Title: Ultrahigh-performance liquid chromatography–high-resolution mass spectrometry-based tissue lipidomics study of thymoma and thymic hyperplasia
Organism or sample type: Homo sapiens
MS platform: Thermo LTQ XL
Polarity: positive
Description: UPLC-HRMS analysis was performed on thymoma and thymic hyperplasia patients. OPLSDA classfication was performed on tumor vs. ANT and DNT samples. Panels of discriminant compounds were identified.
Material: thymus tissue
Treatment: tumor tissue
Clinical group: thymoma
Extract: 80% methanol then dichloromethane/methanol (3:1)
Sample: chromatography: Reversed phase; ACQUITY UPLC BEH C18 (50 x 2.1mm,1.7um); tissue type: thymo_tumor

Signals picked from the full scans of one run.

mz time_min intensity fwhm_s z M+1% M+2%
740.523 5.62 1.6e4 5 - - -
480.750 5.62 1.6e4 11 - - -
806.535 5.64 6.9e4 5 - - -
756.596 5.64 4.6e4 5 1 28 16
734.568 5.64 3.3e4 17 1 44 -
757.525 5.64 2.6e4 6 1 26 -
840.607 5.64 1.4e4 8 1 51 -
778.534 5.65 4.1e4 7 1 45 70
496.470 5.65 1.7e4 6 - - -
189.141 5.65 1.5e4 22 - - -
757.535 5.68 4.6e4 15 1 15 -
780.587 5.68 2.6e4 12 1 50 -
196.794 5.68 2.1e4 7 - - -
554.512 5.68 1.9e4 8 1 43 -
785.586 5.70 1.2e5 5 1 16 -
806.540 5.70 3.6e4 4 - - -
757.591 5.70 3.3e4 17 - - -
104.106 5.70 2.1e4 9 - - -
692.520 5.71 7.3e4 9 1 31 8
174.160 5.71 6.7e4 9 - - -
115.122 5.71 4.1e4 8 - - -
116.143 5.71 3.1e4 8 - - -
117.138 5.71 2.5e4 7 - - -
324.216 5.71 2.2e4 7 - - -
118.086 5.73 1.0e5 85 - - -
132.101 5.73 9.3e4 114 - - -
145.169 5.73 6.5e4 8 - - -
113.107 5.73 6.1e4 9 - - -
756.529 5.73 3.9e4 4 - - -
171.149 5.73 3.0e4 11 - - -
429.403 5.73 2.6e4 7 - - -
103.130 5.73 1.9e4 7 - - -
756.482 5.73 1.6e4 20 1 44 -
125.107 5.73 1.4e4 8 - - -
544.455 5.73 1.4e4 9 1 43 -
436.341 5.74 3.7e4 8 1 21 -
111.091 5.74 3.3e4 9 - - -
783.668 5.77 1.9e4 10 1 65 -
369.350 5.81 3.6e4 10 - - -
783.640 5.81 3.4e4 7 1 27 -
782.844 5.81 2.3e4 7 1 60 -
782.287 5.81 2.2e4 5 2 48 -
783.450 5.81 1.8e4 10 - - -
782.860 5.81 1.6e4 8 1 59 -
782.312 5.81 1.5e4 6 2 108 -
782.244 5.81 1.4e4 9 2 129 -
783.598 5.82 1.0e5 9 1 31 -
810.597 5.82 9.8e4 15 1 41 10
804.547 5.82 5.3e4 13 1 41 -
195.645 5.82 3.9e4 13 2 18 -
783.521 5.82 3.8e4 14 1 24 17
783.503 5.82 3.3e4 6 1 41 16
898.534 5.82 2.5e4 10 1 43 -
195.770 5.82 1.8e4 9 - - -
721.583 5.82 1.8e4 8 - - -
195.895 5.82 1.6e4 14 - - -
782.256 5.82 1.4e4 11 2 123 -
782.659 5.85 4.4e4 11 1 52 24
782.475 5.85 4.1e4 13 1 42 14
782.441 5.85 3.0e4 12 1 39 -
756.590 5.85 2.9e4 7 - - -
882.597 5.85 2.9e4 10 1 59 17
782.422 5.85 2.8e4 12 3 83 -
782.890 5.85 1.8e4 8 1 61 -
783.692 5.85 1.7e4 11 - - -
783.725 5.85 1.7e4 6 - - -
782.525 5.87 9.5e4 9 1 47 14
782.466 5.87 3.7e4 11 1 49 -
782.676 5.87 3.5e4 11 1 51 31
782.664 5.87 3.3e4 9 1 70 33
814.534 5.87 1.7e4 8 1 54 -
782.358 5.87 1.5e4 10 2 63 -
100.288 5.88 1.1e5 11 - - -
782.638 5.88 6.7e4 13 1 50 -
782.506 5.88 6.2e4 12 - - -
782.514 5.88 6.0e4 9 1 74 -
782.490 5.88 5.5e4 14 1 45 10
100.399 5.88 4.3e4 10 - - -
783.620 5.88 4.0e4 9 - - -
522.486 5.88 2.0e4 12 - - -
273.493 5.88 1.9e4 8 - - -
782.393 5.88 1.7e4 11 3 175 -
664.525 5.88 1.7e4 9 1 38 -
930.602 5.88 1.6e4 18 1 64 -
782.626 5.90 6.6e4 5 - - -
196.793 5.90 2.3e4 6 - - -
782.532 5.93 6.1e4 7 - - -
715.573 5.93 5.1e4 11 1 36 -
840.571 5.93 1.8e4 19 1 46 -
816.572 5.94 8.0e4 21 1 48 -
714.505 5.96 7.1e4 18 1 39 8
790.534 5.97 1.2e5 10 1 47 -
541.549 5.97 1.9e4 8 - - -
566.548 5.99 3.6e4 8 1 29 -
1155.731 5.99 1.6e4 12 1 84 29
121.122 6.00 1.2e5 21 - - -
760.583 6.00 3.3e4 10 1 47 -
719.541 6.02 9.3e4 20 1 15 -
740.557 6.02 5.5e4 9 1 43 -
652.446 6.02 3.6e4 10 1 44 -
